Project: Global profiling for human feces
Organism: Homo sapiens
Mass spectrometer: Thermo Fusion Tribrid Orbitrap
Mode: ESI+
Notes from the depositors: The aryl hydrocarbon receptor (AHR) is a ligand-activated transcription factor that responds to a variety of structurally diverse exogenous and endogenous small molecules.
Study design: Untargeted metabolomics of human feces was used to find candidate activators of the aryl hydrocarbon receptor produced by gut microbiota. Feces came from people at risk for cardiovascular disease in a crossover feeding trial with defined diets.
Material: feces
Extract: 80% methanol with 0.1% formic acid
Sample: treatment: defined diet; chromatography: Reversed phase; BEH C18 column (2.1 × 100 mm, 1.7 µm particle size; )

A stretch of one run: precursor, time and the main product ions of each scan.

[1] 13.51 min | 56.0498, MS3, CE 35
m/z	relative abundance
55.628	100

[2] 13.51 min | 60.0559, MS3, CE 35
m/z	relative abundance
58.788	100

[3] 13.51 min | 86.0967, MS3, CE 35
m/z	relative abundance
50.215	85
50.221	100
50.407	80
59.436	80
68.218	87
68.342	90
69.097	81
72.498	82
74.896	84
82.925	81

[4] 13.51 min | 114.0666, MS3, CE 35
m/z	relative abundance
50.406	80
53.147	100
60.652	84
67.591	89
74.956	79
76.297	77
78.958	80
79.058	76
81.279	76
109.369	75

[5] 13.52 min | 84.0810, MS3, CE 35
m/z	relative abundance
50.984	77
53.345	84
65.937	72
68.103	80
73.529	82
74.431	68
75.509	81
77.746	76
79.590	78
84.082	100

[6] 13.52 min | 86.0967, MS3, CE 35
m/z	relative abundance
61.918	92
62.633	100
73.296	90

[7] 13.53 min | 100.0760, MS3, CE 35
m/z	relative abundance
54.103	25
56.050	27
60.681	23
87.742	23
100.076	100

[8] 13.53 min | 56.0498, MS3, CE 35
m/z	relative abundance
50.270	85
51.390	100
51.397	99
54.160	85

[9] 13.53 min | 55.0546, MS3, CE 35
m/z	relative abundance
50.057	79
51.972	100
52.710	88

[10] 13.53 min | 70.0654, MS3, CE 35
m/z	relative abundance
51.523	7
70.065	100

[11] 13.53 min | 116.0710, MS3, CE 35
m/z	relative abundance
61.714	86
98.070	100

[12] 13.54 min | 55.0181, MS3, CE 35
m/z	relative abundance
50.133	100
51.872	91

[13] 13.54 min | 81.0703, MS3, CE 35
m/z	relative abundance
59.450	83
61.492	100
63.077	87
71.051	75

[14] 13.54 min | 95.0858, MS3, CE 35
m/z	relative abundance
52.341	78
53.800	100
60.281	79
62.178	80
67.175	83
74.606	90
79.137	75
86.040	81
89.083	87
90.099	96

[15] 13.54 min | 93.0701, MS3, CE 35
m/z	relative abundance
57.201	100
58.313	100

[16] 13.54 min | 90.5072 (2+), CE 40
m/z	relative abundance
55.844	10
57.935	100
72.081	57
97.010	28
115.965	44
116.972	40
123.283	12
133.975	22
164.271	11
178.282	12

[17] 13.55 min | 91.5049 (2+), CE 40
m/z	relative abundance
55.089	36
59.931	100
69.042	37
89.002	45
106.853	37
117.960	70
131.302	40
178.271	39
178.286	73

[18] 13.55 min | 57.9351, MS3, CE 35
m/z	relative abundance
52.128	99
52.370	100
55.743	85
56.169	96

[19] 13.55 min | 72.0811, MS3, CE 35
m/z	relative abundance
50.946	91
53.915	82
53.987	93
58.319	96
61.778	89
64.830	83
66.393	100
66.790	90
67.717	82
70.481	88

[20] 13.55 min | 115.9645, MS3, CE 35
m/z	relative abundance
52.434	50
55.746	44
57.935	52
74.938	100
101.449	45
110.746	47

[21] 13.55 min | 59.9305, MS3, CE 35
m/z	relative abundance
52.006	73
52.099	100

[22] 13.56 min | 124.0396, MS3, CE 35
m/z	relative abundance
78.034	31
80.050	49
116.463	11
124.040	100

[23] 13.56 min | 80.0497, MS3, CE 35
m/z	relative abundance
53.039	18
61.246	4
80.050	100

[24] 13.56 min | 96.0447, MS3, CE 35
m/z	relative abundance
61.572	9
65.076	10
78.034	14
86.292	11
96.045	100

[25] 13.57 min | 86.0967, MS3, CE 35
m/z	relative abundance
58.637	29
86.097	100

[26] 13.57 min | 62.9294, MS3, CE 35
m/z	relative abundance
55.615	51
62.929	100

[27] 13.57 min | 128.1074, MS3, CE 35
m/z	relative abundance
52.606	80
53.144	79
62.675	100
65.963	83
71.019	79
89.099	79
92.837	91
94.723	78
101.425	77
104.706	82

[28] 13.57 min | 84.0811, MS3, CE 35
m/z	relative abundance
55.055	7
56.050	56
84.081	100

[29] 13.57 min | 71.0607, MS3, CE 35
m/z	relative abundance
56.037	45
71.061	100

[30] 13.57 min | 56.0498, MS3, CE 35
m/z	relative abundance
50.526	94
51.557	100

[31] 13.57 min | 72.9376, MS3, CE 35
m/z	relative abundance
52.540	74
52.912	71
56.348	81
56.495	79
58.673	75
59.049	77
63.206	98
63.641	71
63.932	83
72.938	100

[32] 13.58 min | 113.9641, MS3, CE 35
m/z	relative abundance
54.270	100
54.559	96
60.809	95
65.518	91
83.651	92
86.074	92
86.805	96
88.403	100
94.236	93
107.954	93

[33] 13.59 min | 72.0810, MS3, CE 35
m/z	relative abundance
55.055	43
57.058	58
72.081	100

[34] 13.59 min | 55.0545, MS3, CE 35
m/z	relative abundance
50.494	96
50.928	100
51.835	87

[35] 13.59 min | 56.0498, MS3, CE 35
m/z	relative abundance
52.899	99
56.050	100

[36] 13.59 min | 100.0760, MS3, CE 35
m/z	relative abundance
56.050	40
100.076	100

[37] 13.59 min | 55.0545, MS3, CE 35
m/z	relative abundance
50.377	70
51.156	100

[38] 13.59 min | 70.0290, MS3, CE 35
m/z	relative abundance
52.190	94
58.038	100

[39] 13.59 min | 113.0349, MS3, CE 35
m/z	relative abundance
50.849	100
55.735	87
62.812	90
66.254	89
70.831	89
74.917	87
74.927	98
76.028	98
81.184	98
108.201	89

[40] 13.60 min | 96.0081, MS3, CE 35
m/z	relative abundance
53.310	89
58.011	93
62.057	91
63.213	95
64.134	100
65.190	95
82.755	97
83.896	92
88.024	93
88.036	96

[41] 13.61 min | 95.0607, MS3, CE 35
m/z	relative abundance
54.034	28
54.098	14
63.478	12
68.050	15
83.594	13
95.060	100

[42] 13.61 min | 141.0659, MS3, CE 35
m/z	relative abundance
132.223	100

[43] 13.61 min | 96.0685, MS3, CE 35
m/z	relative abundance
54.034	92
59.759	80
68.050	100
68.973	90
71.927	89

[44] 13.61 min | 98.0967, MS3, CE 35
m/z	relative abundance
58.944	38
80.925	37
98.097	100

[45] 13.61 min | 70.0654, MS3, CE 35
m/z	relative abundance
51.090	89
52.875	91
57.673	84
59.002	95
59.277	98
59.743	87
61.829	89
66.021	100
66.340	86
67.396	87

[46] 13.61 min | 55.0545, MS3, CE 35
m/z	relative abundance
50.050	93
51.300	100
51.629	97
52.963	88

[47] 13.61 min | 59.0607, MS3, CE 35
m/z	relative abundance
51.854	100
56.067	89
56.458	93

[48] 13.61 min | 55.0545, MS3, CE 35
m/z	relative abundance
54.242	100
55.114	97

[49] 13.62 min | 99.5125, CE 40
m/z	relative abundance
57.045	100
65.029	68
65.933	84

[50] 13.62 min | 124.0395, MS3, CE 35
m/z	relative abundance
57.123	9
63.329	8
71.137	10
78.034	18
80.050	47
83.061	10
84.051	11
97.279	9
124.039	100

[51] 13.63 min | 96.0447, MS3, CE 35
m/z	relative abundance
52.511	10
60.609	11
68.050	17
78.034	23
88.909	9
96.045	100

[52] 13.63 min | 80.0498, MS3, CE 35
m/z	relative abundance
53.039	18
80.050	100

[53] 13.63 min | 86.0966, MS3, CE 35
m/z	relative abundance
56.392	79
56.627	74
58.806	88
64.259	76
66.878	71
71.670	71
76.773	100
77.230	79
81.969	72
86.096	94

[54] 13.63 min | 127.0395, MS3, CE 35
m/z	relative abundance
69.249	30
79.934	29
88.988	31
127.040	100

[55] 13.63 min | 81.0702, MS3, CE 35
m/z	relative abundance
51.186	93
54.343	87
54.677	100
54.700	89
57.378	86
58.088	98
61.317	81
65.734	90
69.506	97
70.313	85

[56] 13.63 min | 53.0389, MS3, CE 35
m/z	relative abundance
50.626	100

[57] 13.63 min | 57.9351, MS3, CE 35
m/z	relative abundance
50.809	58
50.918	56
57.935	100

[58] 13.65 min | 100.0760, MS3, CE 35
m/z	relative abundance
53.415	29
56.050	29
60.313	26
100.076	100

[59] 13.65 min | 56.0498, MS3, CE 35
m/z	relative abundance
50.392	73
51.534	100

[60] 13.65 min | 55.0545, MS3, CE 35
m/z	relative abundance
51.491	100
53.467	93

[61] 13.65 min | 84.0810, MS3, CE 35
m/z	relative abundance
55.054	9
56.050	57
66.534	4
69.057	4
82.065	6
84.081	100

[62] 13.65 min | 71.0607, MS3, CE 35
m/z	relative abundance
55.029	35
56.037	56
65.238	31
71.061	100

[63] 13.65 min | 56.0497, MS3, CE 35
m/z	relative abundance
53.325	100

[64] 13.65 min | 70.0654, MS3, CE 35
m/z	relative abundance
70.065	100

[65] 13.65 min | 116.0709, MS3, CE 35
m/z	relative abundance
58.213	84
67.989	100
108.730	88

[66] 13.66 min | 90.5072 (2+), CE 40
m/z	relative abundance
56.965	17
57.935	100
72.081	56
74.938	16
85.845	13
97.010	26
115.964	82
116.972	47
133.975	41
178.284	19

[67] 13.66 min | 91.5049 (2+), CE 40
m/z	relative abundance
59.931	100
76.196	33
89.002	39
117.960	70
139.535	31
178.285	56

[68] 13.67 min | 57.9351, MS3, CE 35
m/z	relative abundance
53.431	100
54.320	94
54.712	93
55.731	95

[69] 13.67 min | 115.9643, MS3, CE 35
m/z	relative abundance
53.768	59
74.938	100
83.374	54
85.153	61

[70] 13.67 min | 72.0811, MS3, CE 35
m/z	relative abundance
51.329	80
56.994	72
58.650	86
60.139	71
60.163	71
60.432	100
62.404	68
62.508	72
65.365	70
66.743	67

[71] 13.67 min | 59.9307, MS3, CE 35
m/z	relative abundance
50.321	79
51.713	86
51.719	79
52.560	84
53.082	90
53.767	100
54.496	87
55.993	80
56.865	87
57.972	89

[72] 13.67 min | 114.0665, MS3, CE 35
m/z	relative abundance
57.583	94
58.018	90
65.987	100
67.591	89
69.027	97
77.842	89
81.189	89
91.098	95
97.664	91
104.122	94

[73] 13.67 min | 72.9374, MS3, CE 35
m/z	relative abundance
50.649	88
51.090	93
52.400	86
55.272	100
58.469	82
61.579	90
63.754	84
66.015	93
67.880	92
70.006	84

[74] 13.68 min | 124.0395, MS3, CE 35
m/z	relative abundance
78.034	29
78.569	9
80.050	51
96.045	10
124.039	100

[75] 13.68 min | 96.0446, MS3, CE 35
m/z	relative abundance
68.050	12
75.979	10
78.034	25
96.045	100

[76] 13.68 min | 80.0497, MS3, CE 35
m/z	relative abundance
53.039	15
69.392	5
80.050	100

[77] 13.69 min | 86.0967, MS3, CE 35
m/z	relative abundance
62.732	34
86.097	100

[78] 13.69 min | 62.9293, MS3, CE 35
m/z	relative abundance
51.880	55
51.908	47
51.972	49
52.772	57
53.534	47
55.257	58
55.726	44
57.107	58
62.929	100

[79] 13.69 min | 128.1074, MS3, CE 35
m/z	relative abundance
50.532	68
57.182	70
63.235	100
67.373	71
70.317	81
72.173	69
89.504	74
97.764	70
98.314	68
116.212	68

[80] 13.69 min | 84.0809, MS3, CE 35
m/z	relative abundance
52.249	78
54.377	78
58.049	80
59.189	100
63.063	79
73.322	82
73.564	75
76.871	79
79.392	76
81.206	81

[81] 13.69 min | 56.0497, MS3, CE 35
m/z	relative abundance
50.932	82
51.179	83
52.530	100
53.366	77

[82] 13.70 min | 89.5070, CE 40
m/z	relative abundance
55.935	30
65.993	24
72.081	53
72.937	100

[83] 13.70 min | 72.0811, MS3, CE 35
m/z	relative abundance
57.058	54
72.081	100

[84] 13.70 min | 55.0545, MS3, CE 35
m/z	relative abundance
50.451	100
51.648	96

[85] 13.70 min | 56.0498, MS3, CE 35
m/z	relative abundance
50.291	77
50.613	88
52.183	100
52.666	76

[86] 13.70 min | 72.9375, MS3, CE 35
m/z	relative abundance
50.610	94
53.238	77
55.682	87
58.465	93
58.560	88
59.022	100
59.540	90
63.034	80
63.300	83

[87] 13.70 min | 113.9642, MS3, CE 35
m/z	relative abundance
52.367	86
55.292	86
56.882	86
68.620	100
75.323	85
84.349	84
86.964	83
98.863	95
99.106	100
108.040	94

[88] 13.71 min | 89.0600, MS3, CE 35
m/z	relative abundance
55.892	74
55.967	72
56.543	79
62.084	81
63.923	94
66.617	76
67.467	71
73.293	100
76.968	89
79.960	70

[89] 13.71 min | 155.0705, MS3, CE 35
m/z	relative abundance
55.055	90
77.611	51
83.050	100
111.045	76
113.060	66
148.185	56

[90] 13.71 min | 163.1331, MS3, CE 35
m/z	relative abundance
83.960	86
88.143	85
148.191	100

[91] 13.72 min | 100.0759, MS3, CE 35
m/z	relative abundance
56.050	34
62.432	20
100.076	100

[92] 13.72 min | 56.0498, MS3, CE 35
m/z	relative abundance
56.050	100

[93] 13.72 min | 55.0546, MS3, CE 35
m/z	relative abundance
51.427	100
51.906	95
52.072	100
53.319	99

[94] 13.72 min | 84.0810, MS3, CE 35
m/z	relative abundance
55.055	9
56.050	53
82.065	4
84.081	100

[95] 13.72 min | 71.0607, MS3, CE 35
m/z	relative abundance
55.257	35
56.037	54
71.061	100

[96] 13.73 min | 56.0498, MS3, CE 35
m/z	relative abundance
50.061	88
50.809	98
52.255	100

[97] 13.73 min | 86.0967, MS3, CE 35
m/z	relative abundance
50.425	91
57.971	94
59.910	94
64.479	93
65.089	91
66.782	86
67.728	92
67.974	91
70.668	100
81.479	98

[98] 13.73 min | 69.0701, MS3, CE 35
m/z	relative abundance
54.087	92
55.198	82
55.590	93
57.740	100
58.663	95
58.670	90

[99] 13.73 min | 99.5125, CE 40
m/z	relative abundance
66.355	100

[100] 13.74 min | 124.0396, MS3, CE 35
m/z	relative abundance
62.622	9
67.688	10
78.034	31
80.050	50
98.569	10
124.040	100

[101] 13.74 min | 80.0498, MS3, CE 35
m/z	relative abundance
53.039	15
61.845	4
70.250	4
80.050	100

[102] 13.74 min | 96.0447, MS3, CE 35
m/z	relative abundance
68.050	9
78.034	15
80.409	9
96.045	100

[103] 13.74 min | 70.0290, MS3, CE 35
m/z	relative abundance
50.085	98
51.951	88
54.495	99
55.788	100
56.608	90
57.271	91
57.954	97
60.218	87
61.224	87
65.150	96

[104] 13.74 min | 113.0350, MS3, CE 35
m/z	relative abundance
50.312	96
53.995	88
56.259	90
63.909	92
66.309	97
70.262	100
70.564	88
79.632	99
100.639	100
107.314	88

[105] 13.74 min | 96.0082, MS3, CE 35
m/z	relative abundance
52.818	78
56.028	85
77.185	85
96.008	100

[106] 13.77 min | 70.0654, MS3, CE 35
m/z	relative abundance
54.891	9
70.065	100

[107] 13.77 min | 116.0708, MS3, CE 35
m/z	relative abundance
51.288	77
51.412	80
54.491	82
54.854	74
66.363	78
70.125	80
82.106	100
84.492	77
92.697	74
110.600	84

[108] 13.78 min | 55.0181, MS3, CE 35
m/z	relative abundance
50.100	100

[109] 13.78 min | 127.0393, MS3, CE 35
m/z	relative abundance
127.039	100

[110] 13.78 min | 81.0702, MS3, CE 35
m/z	relative abundance
61.668	93
63.268	97
64.244	100

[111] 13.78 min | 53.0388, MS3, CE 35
m/z	relative abundance
52.820	100
53.269	95

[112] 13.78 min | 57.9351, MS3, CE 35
m/z	relative abundance
50.840	34
51.591	33
51.884	31
52.751	40
55.108	45
57.935	100

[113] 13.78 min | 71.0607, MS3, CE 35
m/z	relative abundance
62.466	32
71.061	100

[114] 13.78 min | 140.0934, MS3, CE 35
m/z	relative abundance
107.308	100

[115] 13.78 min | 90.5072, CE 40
m/z	relative abundance
56.965	9
57.935	100
60.012	7
72.081	47

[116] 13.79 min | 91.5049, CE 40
m/z	relative abundance
59.930	100
64.270	19
68.890	22
79.499	21

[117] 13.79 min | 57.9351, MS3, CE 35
m/z	relative abundance
50.283	100

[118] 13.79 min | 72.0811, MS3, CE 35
m/z	relative abundance
55.341	100
58.532	94
